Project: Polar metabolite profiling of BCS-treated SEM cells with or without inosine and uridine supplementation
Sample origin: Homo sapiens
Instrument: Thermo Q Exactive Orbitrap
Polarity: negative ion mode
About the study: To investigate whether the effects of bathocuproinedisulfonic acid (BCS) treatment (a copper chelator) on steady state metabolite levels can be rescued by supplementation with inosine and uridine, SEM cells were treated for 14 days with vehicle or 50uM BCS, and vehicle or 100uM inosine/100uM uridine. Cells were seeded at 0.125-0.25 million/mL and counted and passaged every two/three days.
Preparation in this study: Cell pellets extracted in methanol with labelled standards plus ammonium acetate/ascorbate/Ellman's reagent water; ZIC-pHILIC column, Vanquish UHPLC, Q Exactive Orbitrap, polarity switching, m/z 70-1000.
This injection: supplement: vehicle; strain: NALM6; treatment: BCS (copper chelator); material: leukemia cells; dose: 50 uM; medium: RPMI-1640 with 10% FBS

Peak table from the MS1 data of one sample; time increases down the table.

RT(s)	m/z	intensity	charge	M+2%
827	199.026	3.4e4	-	-
828	319.013	2.0e5	1	-
828	173.047	5.2e4	-	-
828	203.057	2.7e4	-	-
829	271.009	1.5e5	-	-
829	335.008	1.0e5	-	-
829	359.062	5.0e4	-	-
829	126.987	3.9e4	-	-
829	387.057	3.1e4	-	-
830	356.976	6.5e4	-	-
830	165.032	4.0e4	-	-
830	217.977	3.4e4	-	-
830	228.161	2.9e4	-	-
831	541.068	1.0e5	-	-
831	315.036	8.8e4	-	-
831	152.048	3.6e4	-	-
831	235.171	3.5e4	-	-
831	427.958	3.1e4	-	-
831	169.989	3.0e4	-	-
831	395.000	2.8e4	-	-
833	138.021	7.7e5	-	-
833	537.978	3.1e4	-	-
833	204.031	2.9e4	-	-
834	131.084	1.8e6	1	-
834	173.097	4.6e4	-	-
834	175.088	3.9e4	-	-
834	137.045	3.6e4	-	-
834	102.020	3.5e4	-	-
834	157.027	3.0e4	-	-
834	192.031	3.0e4	-	-
835	89.024	7.4e5	-	-
835	253.002	5.3e4	-	-
835	259.977	3.7e4	-	-
835	371.062	3.0e4	-	-
835	226.182	2.8e4	-	-
835	164.985	2.8e4	-	-
835	391.168	2.6e4	-	-
836	128.037	1.3e6	-	-
836	80.965	8.4e5	-	-
836	156.079	2.1e5	-	-
836	235.079	1.5e5	-	-
836	208.987	8.2e4	-	-
836	391.180	7.9e4	-	-
836	197.997	4.0e4	-	-
836	197.980	2.9e4	-	-
836	220.937	2.8e4	-	-
836	108.023	2.8e4	-	-
837	138.095	1.9e5	-	-
837	163.075	9.7e4	-	-
837	521.327	7.4e4	-	-
837	188.021	4.6e4	-	-
837	118.024	3.6e4	-	-
837	236.005	3.5e4	-	-
837	619.297	2.6e4	-	-
839	131.084	1.9e6	1	-
839	369.198	3.4e5	1	-
839	379.206	7.4e4	-	-
839	128.000	6.2e4	-	-
839	196.091	3.6e4	-	-
839	163.016	3.4e4	-	-
839	271.081	3.2e4	-	-
839	209.082	3.0e4	-	-
840	347.216	1.0e5	-	-
840	173.047	4.7e4	-	-
840	330.980	4.6e4	-	-
840	215.986	3.4e4	-	-
840	178.052	3.2e4	-	-
840	200.003	2.6e4	-	-
841	183.114	1.1e6	-	-
841	213.085	5.3e4	-	-
841	231.063	4.8e4	-	-
841	239.141	4.1e4	-	-
841	565.293	3.7e4	-	-
841	156.003	3.5e4	-	-
841	569.077	3.2e4	-	-
841	253.077	3.0e4	-	-
841	234.992	2.8e4	-	-
841	175.109	2.8e4	-	-
841	243.180	2.5e4	-	-
842	195.087	4.8e5	-	-
842	178.061	2.2e5	-	-
842	293.053	1.2e5	-	-
842	174.103	1.1e5	-	-
842	205.095	7.2e4	-	-
842	196.977	5.9e4	-	-
842	182.110	4.9e4	-	-
842	175.036	4.1e4	-	-
842	151.053	3.4e4	-	-
842	465.052	3.4e4	-	-
842	135.058	3.1e4	-	-
842	116.008	3.0e4	-	-
842	259.921	2.6e4	-	-
843	211.061	5.8e4	-	-
843	280.983	3.7e4	-	-
843	531.336	2.5e4	-	-
844	170.996	4.7e4	-	-
844	336.328	3.3e4	-	-
844	385.172	2.9e4	-	-
846	293.063	4.6e4	-	-
846	132.032	3.7e4	-	-
846	371.462	3.4e4	-	-
846	157.052	2.8e4	-	-
846	185.119	2.7e4	-	-
846	155.948	2.6e4	-	-
846	391.033	2.5e4	-	-
847	442.932	1.4e5	1	-
847	341.073	3.3e4	-	-
848	562.972	5.7e4	-	-
848	403.052	3.5e4	-	-
848	394.944	3.3e4	-	-
848	130.052	2.8e4	-	-
848	273.942	2.7e4	-	-
849	226.997	4.2e5	1	34
849	134.896	8.9e4	-	-
849	135.046	2.6e4	-	-
850	254.016	1.0e5	-	-
850	301.051	6.9e4	-	-
850	269.212	2.8e4	-	-
850	108.023	2.5e4	-	-
852	207.014	3.8e4	-	-
852	567.066	3.7e4	-	-
852	210.932	3.5e4	-	-
852	199.026	3.3e4	-	-
852	164.029	2.8e4	-	-
852	240.052	2.7e4	-	-
852	281.249	2.5e4	-	-
853	80.965	8.0e5	-	-
853	277.056	2.4e5	1	-
853	206.031	4.6e4	-	-
853	226.182	3.0e4	-	-
854	259.046	2.4e5	-	-
854	278.999	6.4e4	-	-
854	274.950	5.9e4	-	-
854	169.989	3.0e4	-	-
855	149.010	7.2e4	-	-
855	398.958	4.2e4	-	-
855	136.893	4.0e4	-	-
855	108.005	3.2e4	-	-
855	445.062	2.6e4	-	-
855	211.002	2.5e4	-	-
855	121.001	2.5e4	-	-
856	254.982	9.9e5	1	6
856	263.041	3.0e4	-	-
856	381.031	2.8e4	-	-
856	215.986	2.7e4	-	-
856	431.047	2.7e4	-	-
858	213.041	3.6e4	-	-
858	261.025	3.6e4	-	-
858	137.045	2.6e4	-	-
859	112.939	4.3e4	-	-
859	183.001	3.1e4	-	-
860	192.912	4.6e4	-	-
860	114.936	3.2e4	-	-
860	127.053	3.0e4	-	-
860	173.083	2.8e4	-	-
861	185.010	3.5e4	-	-
861	270.977	3.0e4	-	-
862	116.930	4.1e5	-	-
862	119.000	2.8e5	-	-
862	190.984	3.3e4	-	-
862	317.015	2.9e4	-	-
862	309.916	2.5e4	-	-
864	111.030	3.4e4	-	-
864	135.047	2.9e4	-	-
864	104.036	2.8e4	-	-
865	151.041	3.3e4	-	-
865	169.989	3.3e4	-	-
865	201.041	2.6e4	-	-
865	395.047	2.5e4	-	-
866	373.042	1.8e5	1	-
866	195.907	1.4e5	-	-
866	394.938	5.8e4	-	-
866	282.993	4.9e4	-	-
866	151.995	3.0e4	-	-
866	341.109	2.8e4	-	-
867	541.068	4.3e4	-	-
867	609.097	3.0e4	-	-
867	365.995	3.0e4	-	-
867	567.066	2.9e4	-	-
867	286.912	2.8e4	-	-
867	155.011	2.7e4	-	-
868	507.063	9.9e4	-	-
869	80.965	8.0e5	-	-
869	174.964	3.4e4	-	-
869	395.000	3.2e4	-	-
869	132.032	2.9e4	-	-
869	341.073	2.5e4	-	-
869	185.156	2.5e4	-	-
871	117.930	5.2e4	-	-
871	221.083	3.1e4	-	-
871	155.948	2.7e4	-	-
871	163.016	2.6e4	-	-
871	118.024	2.6e4	-	-
871	269.212	2.5e4	-	-
871	276.932	2.5e4	-	-
872	313.020	4.2e4	-	-
872	241.218	3.1e4	-	-
872	228.161	2.9e4	-	-
873	385.042	3.0e4	-	-
873	143.036	2.9e4	-	-
873	135.058	2.5e4	-	-
874	356.026	8.9e4	-	-
874	503.981	3.5e4	-	-
874	152.982	3.2e4	-	-
874	123.058	2.7e4	-	-
874	139.011	2.5e4	-	-
875	391.033	3.9e4	-	-
875	127.042	3.5e4	-	-
875	442.963	3.3e4	-	-
875	157.052	3.1e4	-	-
875	185.119	2.7e4	-	-
875	138.003	2.6e4	-	-
877	533.078	3.2e4	-	-
877	226.182	2.8e4	-	-
878	445.062	3.4e4	-	-
879	531.976	5.0e4	-	-
880	244.987	4.3e4	-	-
880	291.953	3.9e4	-	-
880	477.052	3.3e4	-	-
880	335.026	3.3e4	-	-
880	153.993	3.1e4	-	-
880	139.053	2.7e4	-	-
880	361.041	2.5e4	-	-
881	184.026	3.4e4	-	-
881	205.000	2.8e4	-	-
883	381.970	2.7e5	-	-
883	417.068	7.6e4	-	-
883	350.861	3.7e4	-	-
883	715.945	3.2e4	-	-
884	229.977	1.2e6	1	5
884	141.021	1.7e5	-	-
884	155.990	6.1e4	-	-
884	197.997	3.2e4	-	-
884	155.011	2.9e4	-	-
884	431.047	2.8e4	-	-
884	149.037	2.7e4	-	-
884	136.941	2.5e4	-	-
885	371.975	4.9e4	-	-
885	138.972	3.2e4	-	-
885	90.028	2.6e4	-	-
886	194.907	8.5e5	-	-
886	185.988	5.2e5	1	5
886	384.003	4.1e5	1	-
886	382.965	1.6e5	1	-
886	570.998	1.2e5	1	-
886	275.041	1.2e5	-	-
886	314.006	5.6e4	-	-
886	197.959	5.1e4	-	-
886	111.030	3.5e4	-	-
886	412.966	3.5e4	-	-
886	178.052	3.3e4	-	-
886	156.003	2.9e4	-	-
886	235.122	2.9e4	-	-
887	254.982	1.2e6	1	5
887	288.950	7.5e4	-	-
887	389.985	5.4e4	-	-
887	494.890	4.8e4	-	-
887	305.015	4.3e4	-	-
887	242.961	4.0e4	-	-
887	175.020	3.4e4	-	-
887	330.980	2.6e4	-	-
887	317.015	2.6e4	-	-
887	94.978	2.5e4	-	-
889	369.004	9.0e4	-	-
889	394.938	6.8e4	-	-
889	468.959	3.4e4	-	-
889	501.216	2.8e4	-	-
890	272.883	2.0e5	-	-
890	479.068	6.1e4	-	-
890	273.883	5.8e4	-	-
890	196.904	4.5e4	-	-
890	428.933	4.0e4	-	-
890	134.962	2.8e4	-	-
891	80.965	7.5e5	-	-
891	96.960	7.1e5	-	-
891	289.057	3.7e4	-	-
891	290.968	3.5e4	-	-
891	241.218	3.4e4	-	-
891	450.948	3.1e4	-	-
891	174.964	2.7e4	-	-
891	250.145	2.7e4	-	-
891	379.052	2.5e4	-	-
891	135.058	2.5e4	-	-
892	298.987	6.0e4	-	-
892	218.945	3.7e4	-	-
892	228.014	3.5e4	-	-
892	274.881	2.9e4	-	-
893	390.031	5.9e4	-	-
893	180.031	3.7e4	-	-
893	164.985	3.5e4	-	-
893	790.941	3.4e4	-	-
893	152.048	3.3e4	-	-
893	259.977	3.0e4	-	-
893	199.955	2.8e4	-	-
895	586.992	2.9e4	-	-
895	173.047	2.8e4	-	-
895	280.983	2.6e4	-	-
895	442.932	2.5e4	-	-
896	391.982	2.9e4	-	-
896	176.036	2.9e4	-	-
897	273.942	4.0e4	-	-
897	137.045	3.8e4	-	-
897	401.036	3.6e4	-	-
897	123.058	3.2e4	-	-
897	216.982	3.0e4	-	-
897	150.003	2.9e4	-	-
897	174.948	2.9e4	-	-
897	145.042	2.8e4	-	-
897	127.042	2.7e4	-	-
898	80.965	7.5e5	-	-
898	427.957	4.7e4	-	-
898	126.987	4.0e4	-	-
898	174.938	3.7e4	-	-
898	169.027	3.4e4	-	-
898	185.119	2.9e4	-	-
898	140.984	2.6e4	-	-
898	494.970	2.5e4	-	-
899	89.024	7.5e5	1	-
899	96.960	7.1e5	-	-
899	378.988	5.0e5	1	-
899	203.021	4.1e4	-	-
899	136.941	3.4e4	-	-
899	176.934	3.1e4	-	-
899	215.986	3.0e4	-	-
901	411.175	4.0e4	-	-
901	123.030	3.3e4	-	-
901	166.052	3.2e4	-	-
902	411.184	7.4e4	-	-
902	108.023	4.1e4	-	-
902	807.938	3.8e4	-	-
902	607.938	3.6e4	-	-
903	129.021	1.4e6	-	-
903	212.974	2.7e5	-	-
903	508.927	8.1e4	-	-
903	488.937	4.6e4	-	-
903	169.989	3.9e4	-	-
903	169.099	2.5e4	-	-
904	110.026	4.0e5	-	-
904	167.977	1.9e5	1	-
904	822.931	1.4e5	-	-
904	102.742	7.0e4	-	-
904	171.001	4.5e4	-	-
904	206.047	4.2e4	-	-
904	170.996	3.7e4	-	-
905	824.929	4.0e4	-	-
905	358.881	3.8e4	-	-
905	108.005	3.8e4	-	-
905	170.981	3.7e4	-	-
905	217.036	3.4e4	-	-
905	511.887	3.3e4	-	-
905	143.036	3.1e4	-	-
907	410.740	6.4e4	-	-
907	323.983	4.1e4	-	-
907	226.182	3.0e4	-	-
907	102.020	2.7e4	-	-
908	410.983	1.7e5	-	-
908	432.942	1.0e5	-	-
908	414.951	6.6e4	-	-
908	153.993	5.8e4	-	-
908	411.013	4.8e4	-	-
908	151.995	3.3e4	-	-
908	319.970	3.2e4	-	-
908	159.067	2.9e4	-	-
909	128.037	1.3e6	-	-
909	410.988	2.6e5	1	-
909	510.886	1.0e5	-	-
909	410.996	9.6e4	-	-
909	411.004	4.7e4	-	-
909	139.053	3.3e4	-	-
909	189.041	2.6e4	-	-
910	322.980	2.6e5	-	-
910	823.933	5.5e4	-	-
910	533.059	4.5e4	-	-
910	324.976	4.2e4	-	-
910	183.001	3.3e4	-	-
910	185.156	2.6e4	-	-
910	281.249	2.6e4	-	-
910	179.047	2.5e4	-	-
911	292.982	5.6e4	-	-
911	275.979	5.0e4	-	-
911	454.923	3.2e4	-	-
911	211.967	3.2e4	-	-
911	104.036	2.9e4	-	-
913	129.021	1.3e6	-	-
913	258.921	1.8e5	-	-
913	198.955	1.7e5	-	-
913	228.999	1.7e5	-	-
913	806.936	8.8e4	-	-
913	124.005	5.2e4	-	-
913	136.864	4.2e4	-	-
913	355.042	4.2e4	-	-
913	333.019	3.1e4	-	-
913	259.046	2.7e4	-	-
914	132.032	3.5e4	-	-
914	358.881	3.3e4	-	-
914	260.873	3.0e4	-	-
915	225.005	4.9e4	-	-
915	317.015	4.0e4	-	-
915	273.942	3.1e4	-	-
915	135.058	2.6e4	-	-
